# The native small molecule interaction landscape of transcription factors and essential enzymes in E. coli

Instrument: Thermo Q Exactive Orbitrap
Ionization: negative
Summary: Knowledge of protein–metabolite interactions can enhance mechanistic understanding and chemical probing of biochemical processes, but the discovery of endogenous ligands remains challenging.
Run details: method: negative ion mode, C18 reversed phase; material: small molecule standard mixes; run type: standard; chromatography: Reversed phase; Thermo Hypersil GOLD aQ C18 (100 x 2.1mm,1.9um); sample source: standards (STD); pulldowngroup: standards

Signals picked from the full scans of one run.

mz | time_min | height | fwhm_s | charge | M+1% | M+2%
200.929 | 0.10 | 6.2e3 | 9 | - | - | -
490.811 | 0.10 | 6.1e3 | 8 | - | - | -
227.165 | 0.13 | 6.7e3 | 7 | - | - | -
228.931 | 0.13 | 5.6e3 | 6 | - | - | -
606.771 | 0.15 | 6.4e3 | 11 | - | - | -
389.886 | 0.15 | 5.6e3 | 6 | - | - | -
283.892 | 0.17 | 7.2e3 | 9 | - | - | -
352.848 | 0.19 | 7.6e3 | 13 | - | - | -
288.883 | 0.21 | 7.6e3 | 12 | - | - | -
248.941 | 0.23 | 9.8e3 | 9 | - | - | -
430.878 | 0.23 | 6.7e3 | 10 | - | - | -
212.900 | 0.23 | 6.6e3 | 16 | - | - | -
288.917 | 0.23 | 6.4e3 | 8 | - | - | -
250.902 | 0.23 | 5.8e3 | 6 | - | - | -
328.899 | 0.24 | 7.4e3 | 12 | - | - | -
316.889 | 0.24 | 7.0e3 | 6 | - | - | -
309.911 | 0.24 | 6.3e3 | 10 | - | - | -
362.887 | 0.26 | 7.4e3 | 14 | - | - | -
450.834 | 0.26 | 6.9e3 | 6 | - | - | -
171.065 | 0.26 | 5.3e3 | 6 | - | - | -
346.909 | 0.28 | 7.1e3 | 7 | - | - | -
396.840 | 0.28 | 7.0e3 | 17 | - | - | -
172.969 | 0.28 | 7.0e3 | 9 | - | - | -
337.907 | 0.28 | 6.9e3 | 7 | - | - | -
212.921 | 0.28 | 6.4e3 | 10 | - | - | -
410.870 | 0.28 | 6.4e3 | 7 | - | - | -
352.936 | 0.28 | 5.1e3 | 8 | - | - | -
466.794 | 0.30 | 9.3e3 | 8 | - | - | -
354.881 | 0.30 | 8.0e3 | 10 | - | - | -
404.846 | 0.30 | 7.6e3 | 10 | - | - | -
494.823 | 0.30 | 6.6e3 | 8 | - | - | -
314.997 | 0.34 | 2.3e4 | 4 | - | - | -
212.983 | 0.35 | 7.8e4 | 4 | - | - | -
186.914 | 0.35 | 4.5e4 | 4 | - | - | -
210.900 | 0.35 | 3.4e4 | 4 | - | - | -
309.022 | 0.35 | 2.4e4 | 6 | - | - | -
273.952 | 0.35 | 2.3e4 | 4 | - | - | -
355.010 | 0.35 | 2.0e4 | 4 | - | - | -
170.936 | 0.35 | 1.8e4 | 7 | - | - | -
266.890 | 0.37 | 1.1e5 | 5 | - | - | -
238.895 | 0.37 | 7.5e4 | 4 | - | - | -
230.949 | 0.37 | 7.1e4 | 3 | - | - | -
222.918 | 0.37 | 5.0e4 | 4 | - | - | -
214.909 | 0.37 | 4.9e4 | 4 | - | - | -
326.963 | 0.37 | 4.4e4 | 4 | - | - | -
198.932 | 0.37 | 4.4e4 | 4 | - | - | -
247.014 | 0.37 | 4.4e4 | 4 | - | - | -
342.941 | 0.37 | 4.3e4 | 4 | - | - | -
277.983 | 0.37 | 3.6e4 | 4 | - | - | -
293.960 | 0.37 | 3.3e4 | 4 | - | - | -
352.875 | 0.37 | 2.9e4 | 4 | - | - | -
300.895 | 0.37 | 2.9e4 | 4 | - | - | -
240.892 | 0.37 | 2.9e4 | 4 | - | - | -
310.986 | 0.37 | 2.7e4 | 4 | - | - | -
224.914 | 0.37 | 2.5e4 | 3 | - | - | -
200.005 | 0.37 | 2.4e4 | 4 | - | - | -
194.922 | 0.37 | 2.3e4 | 6 | - | - | -
200.929 | 0.37 | 2.2e4 | 4 | - | - | -
166.014 | 0.37 | 2.1e4 | 4 | - | - | -
365.109 | 0.37 | 1.9e4 | 4 | - | - | -
294.885 | 0.39 | 1.2e5 | 6 | - | - | -
215.982 | 0.39 | 1.0e5 | 5 | - | - | -
370.936 | 0.39 | 1.0e5 | 4 | - | - | -
250.913 | 0.39 | 9.6e4 | 6 | - | - | -
225.000 | 0.39 | 9.0e4 | 5 | - | - | -
329.963 | 0.39 | 8.2e4 | 4 | - | - | -
166.923 | 0.39 | 7.9e4 | 8 | - | - | -
345.941 | 0.39 | 7.6e4 | 4 | - | - | -
197.971 | 0.39 | 5.7e4 | 5 | - | - | -
252.910 | 0.39 | 5.1e4 | 5 | - | - | -
416.942 | 0.39 | 5.0e4 | 4 | - | - | -
317.946 | 0.39 | 4.8e4 | 4 | - | - | -
271.006 | 0.39 | 4.5e4 | 5 | - | - | -
268.887 | 0.39 | 4.4e4 | 4 | - | - | -
195.029 | 0.39 | 4.0e4 | 8 | - | - | -
178.017 | 0.39 | 3.2e4 | 4 | - | - | -
301.968 | 0.39 | 3.1e4 | 4 | - | - | -
328.890 | 0.39 | 2.9e4 | 5 | - | - | -
259.031 | 0.41 | 8.5e4 | 6 | - | - | -
273.970 | 0.41 | 7.2e4 | 4 | - | - | -
404.966 | 0.41 | 6.5e4 | 5 | - | - | -
403.929 | 0.41 | 5.7e4 | 4 | - | - | -
311.953 | 0.41 | 5.0e4 | 5 | - | - | -
472.941 | 0.41 | 4.8e4 | 4 | - | - | -
327.930 | 0.41 | 3.9e4 | 4 | - | - | -
296.882 | 0.41 | 3.6e4 | 4 | - | - | -
338.980 | 0.41 | 3.3e4 | 4 | - | - | -
168.029 | 0.41 | 3.3e4 | 6 | - | - | -
357.923 | 0.41 | 3.2e4 | 4 | - | - | -
459.921 | 0.41 | 3.2e4 | 4 | - | - | -
313.951 | 0.41 | 2.9e4 | 4 | - | - | -
211.987 | 0.41 | 2.3e4 | 7 | - | - | -
400.964 | 0.41 | 2.3e4 | 4 | - | - | -
487.100 | 0.43 | 9.4e4 | 7 | - | - | -
428.026 | 0.43 | 9.3e4 | 7 | - | - | -
365.980 | 0.43 | 8.8e4 | 4 | - | - | -
341.945 | 0.43 | 8.0e4 | 5 | - | - | -
178.977 | 0.43 | 7.6e4 | 17 | - | - | -
303.998 | 0.43 | 7.6e4 | 4 | - | - | -
297.040 | 0.43 | 7.6e4 | 6 | - | - | -
433.956 | 0.43 | 7.4e4 | 4 | - | - | -
387.951 | 0.43 | 7.3e4 | 4 | - | - | -
450.972 | 0.43 | 7.3e4 | 5 | - | - | -
234.935 | 0.43 | 7.0e4 | 5 | - | - | -
361.003 | 0.43 | 6.0e4 | 10 | - | - | -
533.105 | 0.43 | 5.3e4 | 7 | - | - | -
351.930 | 0.43 | 5.3e4 | 4 | - | - | -
325.968 | 0.43 | 5.1e4 | 5 | - | - | -
206.972 | 0.43 | 4.9e4 | 14 | - | - | -
224.005 | 0.43 | 4.7e4 | 6 | - | - | -
281.063 | 0.43 | 4.7e4 | 5 | - | - | -
330.949 | 0.43 | 4.6e4 | 28 | - | - | -
489.831 | 0.43 | 4.4e4 | 25 | - | - | -
494.858 | 0.43 | 4.3e4 | 26 | - | - | -
266.925 | 0.43 | 4.2e4 | 3 | - | - | -
511.916 | 0.43 | 4.1e4 | 4 | - | - | -
468.876 | 0.43 | 4.1e4 | 16 | - | - | -
236.932 | 0.43 | 4.0e4 | 4 | - | - | -
618.789 | 0.43 | 4.0e4 | 11 | - | - | -
221.972 | 0.43 | 3.8e4 | 5 | - | - | -
510.834 | 0.43 | 3.6e4 | 26 | - | - | -
257.993 | 0.43 | 3.1e4 | 4 | - | - | -
192.029 | 0.43 | 2.9e4 | 6 | - | - | -
518.946 | 0.43 | 2.7e4 | 4 | - | - | -
365.902 | 0.43 | 2.5e4 | 5 | - | - | -
301.982 | 0.43 | 2.4e4 | 4 | - | - | -
564.829 | 0.44 | 1.2e5 | 8 | - | - | -
532.874 | 0.44 | 1.1e5 | 9 | 1 | 22 | 33
616.844 | 0.44 | 1.1e5 | 7 | 1 | 49 | 51
552.829 | 0.44 | 1.0e5 | 26 | - | - | -
636.782 | 0.44 | 9.9e4 | 23 | - | - | -
484.854 | 0.44 | 9.8e4 | 11 | - | - | -
292.929 | 0.44 | 9.7e4 | 9 | - | - | -
474.868 | 0.44 | 9.2e4 | 27 | 1 | 27 | 40
504.880 | 0.44 | 9.1e4 | 21 | - | - | -
394.892 | 0.44 | 8.8e4 | 23 | - | - | -
296.943 | 0.44 | 8.7e4 | 31 | - | - | -
664.777 | 0.44 | 8.7e4 | 6 | - | - | -
291.906 | 0.44 | 8.2e4 | 8 | - | - | -
422.887 | 0.44 | 8.2e4 | 11 | - | - | -
380.878 | 0.44 | 8.2e4 | 30 | - | - | -
161.947 | 0.44 | 7.4e4 | 12 | - | - | -
438.864 | 0.44 | 7.1e4 | 20 | - | - | -
508.856 | 0.44 | 7.1e4 | 28 | - | - | -
588.850 | 0.44 | 7.0e4 | 24 | 1 | 47 | -
522.853 | 0.44 | 6.9e4 | 13 | - | - | -
526.830 | 0.44 | 6.6e4 | 6 | - | - | -
458.874 | 0.44 | 6.4e4 | 27 | - | - | -
349.968 | 0.44 | 6.3e4 | 9 | - | - | -
506.876 | 0.44 | 6.0e4 | 11 | - | - | -
337.985 | 0.44 | 5.7e4 | 5 | - | - | -
386.939 | 0.44 | 5.6e4 | 12 | - | - | -
510.853 | 0.44 | 5.6e4 | 27 | - | - | -
536.835 | 0.44 | 5.6e4 | 23 | - | - | -
536.852 | 0.44 | 5.5e4 | 22 | - | - | -
220.010 | 0.44 | 5.4e4 | 9 | - | - | -
568.806 | 0.44 | 5.3e4 | 20 | - | - | -
442.896 | 0.44 | 5.1e4 | 22 | - | - | -
778.758 | 0.44 | 5.1e4 | 5 | - | - | -
591.795 | 0.44 | 5.1e4 | 25 | - | - | -
365.945 | 0.44 | 4.9e4 | 8 | - | - | -
762.781 | 0.44 | 4.8e4 | 6 | - | - | -
437.915 | 0.44 | 4.8e4 | 8 | - | - | -
486.884 | 0.44 | 4.8e4 | 10 | - | - | -
226.966 | 0.44 | 4.6e4 | 11 | - | - | -
522.801 | 0.44 | 4.6e4 | 27 | - | - | -
594.806 | 0.44 | 4.5e4 | 24 | - | - | -
414.902 | 0.44 | 4.2e4 | 28 | - | - | -
456.873 | 0.44 | 4.2e4 | 25 | - | - | -
343.046 | 0.44 | 4.2e4 | 6 | - | - | -
638.778 | 0.44 | 4.1e4 | 9 | - | - | -
586.831 | 0.44 | 4.1e4 | 8 | - | - | -
562.798 | 0.44 | 4.1e4 | 5 | - | - | -
516.897 | 0.44 | 4.0e4 | 10 | - | - | -
576.812 | 0.44 | 4.0e4 | 26 | - | - | -
508.821 | 0.44 | 3.9e4 | 27 | - | - | -
538.830 | 0.44 | 3.7e4 | 16 | - | - | -
388.937 | 0.44 | 3.2e4 | 24 | - | - | -
242.943 | 0.44 | 3.2e4 | 5 | - | - | -
750.763 | 0.44 | 3.1e4 | 4 | - | - | -
291.980 | 0.44 | 3.1e4 | 7 | - | - | -
602.810 | 0.44 | 3.1e4 | 8 | - | - | -
169.437 | 0.44 | 3.0e4 | 15 | - | - | -
584.801 | 0.44 | 2.9e4 | 4 | - | - | -
345.025 | 0.44 | 2.8e4 | 11 | - | - | -
506.925 | 0.46 | 1.1e5 | 4 | - | - | -
302.952 | 0.46 | 1.0e5 | 11 | - | - | -
438.950 | 0.46 | 7.2e4 | 4 | - | - | -
281.993 | 0.46 | 5.7e4 | 9 | - | - | -
500.849 | 0.46 | 5.5e4 | 25 | - | - | -
358.944 | 0.46 | 5.3e4 | 23 | - | - | -
219.014 | 0.46 | 5.1e4 | 4 | - | - | -
478.881 | 0.46 | 3.6e4 | 4 | - | - | -
332.946 | 0.46 | 3.3e4 | 6 | - | - | -
378.915 | 0.46 | 3.3e4 | 26 | - | - | -
228.959 | 0.46 | 3.2e4 | 7 | - | - | -
263.911 | 0.46 | 3.2e4 | 28 | - | - | -
360.942 | 0.46 | 3.2e4 | 26 | - | - | -
516.826 | 0.46 | 2.9e4 | 29 | - | - | -
478.829 | 0.46 | 2.7e4 | 5 | - | - | -
343.961 | 0.48 | 1.0e5 | 4 | - | - | -
327.984 | 0.48 | 9.9e4 | 4 | - | - | -
198.025 | 0.48 | 5.9e4 | 4 | - | - | -
162.022 | 0.48 | 5.5e4 | 12 | - | - | -
410.870 | 0.48 | 5.3e4 | 27 | - | - | -
172.993 | 0.48 | 5.2e4 | 8 | - | - | -
432.909 | 0.48 | 5.0e4 | 8 | - | - | -
448.887 | 0.48 | 3.6e4 | 11 | - | - | -
354.913 | 0.48 | 3.2e4 | 26 | - | - | -
488.902 | 0.48 | 3.0e4 | 12 | - | - | -
384.951 | 0.49 | 1.2e5 | 4 | - | - | -
260.009 | 0.49 | 1.1e5 | 8 | - | - | -
343.978 | 0.49 | 9.6e4 | 4 | - | - | -
299.056 | 0.49 | 9.1e4 | 3 | - | - | -
235.987 | 0.49 | 8.9e4 | 9 | - | - | -
307.957 | 0.49 | 8.2e4 | 24 | - | - | -
359.956 | 0.49 | 8.2e4 | 6 | - | - | -
333.991 | 0.49 | 8.0e4 | 5 | - | - | -
331.961 | 0.49 | 6.4e4 | 4 | - | - | -
193.976 | 0.49 | 6.3e4 | 8 | - | - | -
190.017 | 0.49 | 3.9e4 | 7 | - | - | -
165.981 | 0.49 | 3.3e4 | 19 | - | - | -
335.040 | 0.51 | 1.1e5 | 3 | - | - | -
375.003 | 0.51 | 1.1e5 | 3 | - | - | -
258.025 | 0.51 | 7.0e4 | 4 | - | - | -
359.989 | 0.51 | 5.1e4 | 4 | - | - | -
517.941 | 0.51 | 4.5e4 | 4 | - | - | -
375.966 | 0.51 | 4.0e4 | 4 | - | - | -
507.825 | 0.51 | 2.3e4 | 20 | - | - | -
406.978 | 0.53 | 1.0e5 | 5 | - | - | -
203.019 | 0.53 | 5.4e4 | 6 | - | - | -
391.001 | 0.53 | 4.1e4 | 6 | - | - | -
394.960 | 0.53 | 3.5e4 | 5 | - | - | -
233.012 | 0.53 | 3.4e4 | 4 | - | - | -
360.973 | 0.53 | 3.3e4 | 5 | - | - | -
553.830 | 0.53 | 3.0e4 | 17 | - | - | -
218.997 | 0.53 | 2.9e4 | 9 | - | - | -
293.914 | 0.53 | 2.9e4 | 28 | - | - | -
533.919 | 0.53 | 2.8e4 | 4 | - | - | -
610.782 | 0.53 | 2.2e4 | 24 | - | - | -
378.983 | 0.54 | 6.7e4 | 6 | - | - | -
389.967 | 0.54 | 4.7e4 | 7 | - | - | -
277.020 | 0.54 | 4.5e4 | 4 | - | - | -
376.950 | 0.54 | 4.3e4 | 5 | - | - | -
373.989 | 0.54 | 3.9e4 | 6 | - | - | -
217.969 | 0.54 | 3.7e4 | 31 | - | - | -
244.031 | 0.54 | 3.5e4 | 5 | - | - | -
258.979 | 0.56 | 9.4e4 | 17 | - | - | -
234.935 | 0.56 | 2.5e4 | 15 | - | - | -
500.984 | 0.58 | 7.7e4 | 5 | - | - | -
175.010 | 0.58 | 6.7e4 | 3 | - | - | -
467.954 | 0.58 | 2.1e4 | 5 | - | - | -
255.086 | 0.60 | 1.1e5 | 3 | - | - | -
229.050 | 0.60 | 9.3e4 | 11 | - | - | -
359.008 | 0.60 | 9.1e4 | 5 | - | - | -
452.022 | 0.60 | 8.8e4 | 4 | - | - | -
468.000 | 0.60 | 8.3e4 | 4 | - | - | -
514.005 | 0.60 | 8.2e4 | 4 | - | - | -
409.932 | 0.60 | 8.1e4 | 7 | - | - | -
295.947 | 0.60 | 8.1e4 | 30 | - | - | -
343.031 | 0.60 | 7.4e4 | 5 | - | - | -
406.017 | 0.60 | 6.9e4 | 4 | - | - | -
483.932 | 0.60 | 6.7e4 | 7 | - | - | -
355.048 | 0.60 | 6.7e4 | 5 | - | - | -
499.910 | 0.60 | 6.5e4 | 7 | - | - | -
322.064 | 0.60 | 6.5e4 | 4 | - | - | -
421.994 | 0.60 | 5.8e4 | 3 | - | - | -
453.905 | 0.60 | 4.7e4 | 7 | - | - | -
213.072 | 0.60 | 4.6e4 | 4 | - | - | -
292.036 | 0.60 | 4.1e4 | 4 | - | - | -
243.066 | 0.60 | 4.1e4 | 4 | - | - | -
485.006 | 0.60 | 4.0e4 | 5 | - | - | -
472.989 | 0.60 | 3.9e4 | 5 | - | - | -
401.054 | 0.60 | 3.7e4 | 5 | - | - | -
516.961 | 0.60 | 3.7e4 | 4 | - | - | -
307.969 | 0.60 | 3.2e4 | 4 | - | - | -
421.950 | 0.60 | 2.8e4 | 4 | - | - | -
352.935 | 0.60 | 2.7e4 | 20 | - | - | -
232.015 | 0.60 | 2.6e4 | 5 | - | - | -
393.954 | 0.60 | 2.6e4 | 4 | - | - | -
213.186 | 0.60 | 2.0e4 | 133 | - | - | -
341.957 | 0.61 | 1.2e5 | 6 | - | - | -
437.927 | 0.61 | 1.1e5 | 7 | - | - | -
239.993 | 0.61 | 6.8e4 | 7 | - | - | -
353.974 | 0.61 | 6.2e4 | 6 | - | - | -
425.909 | 0.61 | 6.1e4 | 6 | - | - | -
313.962 | 0.61 | 6.0e4 | 5 | - | - | -
419.934 | 0.61 | 4.8e4 | 6 | - | - | -
381.937 | 0.61 | 4.0e4 | 4 | - | - | -
224.016 | 0.61 | 3.8e4 | 4 | - | - | -
567.885 | 0.61 | 3.7e4 | 6 | - | - | -
211.998 | 0.61 | 3.2e4 | 4 | - | - | -
248.959 | 0.61 | 3.0e4 | 28 | - | - | -
230.984 | 0.61 | 2.7e4 | 19 | - | - | -
236.932 | 0.61 | 1.8e4 | 6 | - | - | -
450.866 | 0.61 | 1.8e4 | 9 | - | - | -
592.789 | 0.63 | 4.5e4 | 27 | - | - | -
578.829 | 0.63 | 4.0e4 | 26 | - | - | -
590.847 | 0.63 | 3.5e4 | 24 | - | - | -
432.876 | 0.63 | 2.9e4 | 31 | - | - | -
491.848 | 0.63 | 2.9e4 | 19 | - | - | -
509.857 | 0.63 | 2.7e4 | 20 | - | - | -
562.851 | 0.63 | 1.8e4 | 15 | - | - | -
574.816 | 0.65 | 7.4e4 | 27 | - | - | -
524.834 | 0.65 | 5.7e4 | 19 | - | - | -
592.811 | 0.65 | 5.7e4 | 26 | - | - | -
608.787 | 0.65 | 4.2e4 | 25 | - | - | -
464.848 | 0.65 | 3.8e4 | 22 | - | - | -
260.977 | 0.65 | 3.6e4 | 17 | - | - | -
247.962 | 0.65 | 3.4e4 | 26 | - | - | -
584.801 | 0.65 | 3.3e4 | 19 | - | - | -
560.855 | 0.65 | 2.4e4 | 18 | - | - | -
602.810 | 0.65 | 2.2e4 | 6 | - | - | -
425.858 | 0.65 | 2.1e4 | 18 | - | - | -
720.752 | 0.65 | 2.1e4 | 5 | - | - | -
377.865 | 0.65 | 2.0e4 | 14 | - | - | -
350.975 | 0.66 | 1.0e5 | 4 | - | - | -
208.999 | 0.66 | 1.0e5 | 4 | - | - | -
366.952 | 0.66 | 1.0e5 | 5 | - | - | -
338.957 | 0.66 | 8.3e4 | 4 | - | - | -
362.992 | 0.66 | 6.2e4 | 8 | - | - | -
490.829 | 0.66 | 4.8e4 | 21 | - | - | -
366.897 | 0.66 | 4.8e4 | 29 | - | - | -
556.806 | 0.66 | 4.2e4 | 15 | - | - | -
538.795 | 0.66 | 4.0e4 | 21 | - | - | -
446.856 | 0.66 | 3.4e4 | 21 | - | - | -
455.844 | 0.66 | 3.1e4 | 20 | - | - | -
164.034 | 0.66 | 2.9e4 | 6 | - | - | -
638.779 | 0.66 | 2.4e4 | 8 | - | - | -
386.907 | 0.66 | 2.3e4 | 20 | - | - | -
692.758 | 0.66 | 2.0e4 | 11 | - | - | -
736.730 | 0.66 | 1.7e4 | 6 | - | - | -
606.771 | 0.68 | 9.4e4 | 21 | 1 | 25 | -
576.833 | 0.68 | 5.9e4 | 22 | 1 | 37 | -
344.912 | 0.68 | 5.2e4 | 23 | - | - | -
252.917 | 0.68 | 5.0e4 | 29 | - | - | -
546.821 | 0.68 | 4.5e4 | 28 | - | - | -
540.828 | 0.68 | 4.1e4 | 28 | 1 | 44 | -
395.877 | 0.68 | 3.9e4 | 31 | - | - | -
452.865 | 0.68 | 3.3e4 | 17 | - | - | -
389.885 | 0.68 | 3.2e4 | 25 | - | - | -
442.842 | 0.68 | 3.1e4 | 21 | - | - | -
558.838 | 0.68 | 2.9e4 | 16 | - | - | -
446.874 | 0.68 | 2.9e4 | 19 | - | - | -
402.866 | 0.68 | 2.8e4 | 15 | - | - | -
580.772 | 0.68 | 2.7e4 | 15 | - | - | -
554.791 | 0.68 | 2.3e4 | 17 | - | - | -
451.831 | 0.68 | 2.2e4 | 13 | - | - | -
444.894 | 0.68 | 2.1e4 | 4 | - | - | -
622.746 | 0.68 | 1.9e4 | 12 | - | - | -
472.853 | 0.70 | 1.1e5 | 20 | 1 | 34 | 73
308.891 | 0.70 | 8.4e4 | 35 | - | - | -
522.818 | 0.70 | 6.7e4 | 21 | 1 | 26 | -
492.844 | 0.70 | 4.1e4 | 28 | - | - | -
274.903 | 0.70 | 3.5e4 | 29 | - | - | -
349.925 | 0.70 | 2.9e4 | 22 | - | - | -
540.811 | 0.70 | 2.9e4 | 15 | - | - | -
436.888 | 0.70 | 2.3e4 | 17 | - | - | -
468.824 | 0.70 | 2.3e4 | 14 | - | - | -
362.921 | 0.70 | 2.3e4 | 21 | - | - | -
502.812 | 0.70 | 2.1e4 | 10 | - | - | -
518.824 | 0.70 | 2.1e4 | 18 | - | - | -
530.842 | 0.70 | 2.0e4 | 15 | - | - | -
708.734 | 0.70 | 2.0e4 | 9 | - | - | -
346.909 | 0.70 | 1.9e4 | 19 | - | - | -
322.926 | 0.70 | 1.9e4 | 21 | - | - | -
312.904 | 0.70 | 1.8e4 | 8 | - | - | -
570.768 | 0.70 | 1.7e4 | 15 | - | - | -
528.827 | 0.70 | 1.7e4 | 9 | - | - | -
308.961 | 0.70 | 1.7e4 | 7 | - | - | -
188.956 | 0.70 | 1.6e4 | 16 | - | - | -
161.979 | 0.70 | 1.4e4 | 19 | - | - | -
590.794 | 0.72 | 1.2e5 | 27 | - | - | -
360.889 | 0.72 | 8.2e4 | 22 | 1 | 24 | -
323.934 | 0.72 | 6.9e4 | 14 | - | - | -
396.873 | 0.72 | 6.4e4 | 24 | - | - | -
562.798 | 0.72 | 5.0e4 | 18 | 1 | 43 | 64
332.947 | 0.72 | 3.5e4 | 21 | - | - | -
392.852 | 0.72 | 3.5e4 | 20 | - | - | -
409.845 | 0.72 | 3.3e4 | 18 | - | - | -
248.941 | 0.72 | 3.0e4 | 31 | - | - | -
354.881 | 0.72 | 2.9e4 | 12 | - | - | -
396.847 | 0.72 | 2.7e4 | 19 | - | - | -
596.786 | 0.72 | 2.7e4 | 14 | - | - | -
496.802 | 0.72 | 2.6e4 | 14 | - | - | -
456.841 | 0.72 | 2.5e4 | 15 | - | - | -
295.940 | 0.72 | 2.5e4 | 9 | - | - | -
356.877 | 0.72 | 2.3e4 | 16 | - | - | -
482.822 | 0.72 | 2.2e4 | 14 | - | - | -
429.844 | 0.72 | 2.0e4 | 11 | - | - | -
291.980 | 0.72 | 1.8e4 | 11 | - | - | -
498.800 | 0.72 | 1.6e4 | 15 | - | - | -
224.005 | 0.72 | 1.6e4 | 4 | - | - | -
415.903 | 0.72 | 1.5e4 | 13 | - | - | -
355.879 | 0.72 | 1.5e4 | 13 | - | - | -
233.947 | 0.73 | 9.8e4 | 36 | - | - | -
460.837 | 0.73 | 9.3e4 | 19 | 1 | 35 | 43
350.887 | 0.73 | 7.4e4 | 21 | - | - | -
259.980 | 0.73 | 6.6e4 | 5 | - | - | -
504.808 | 0.73 | 6.5e4 | 16 | - | - | -
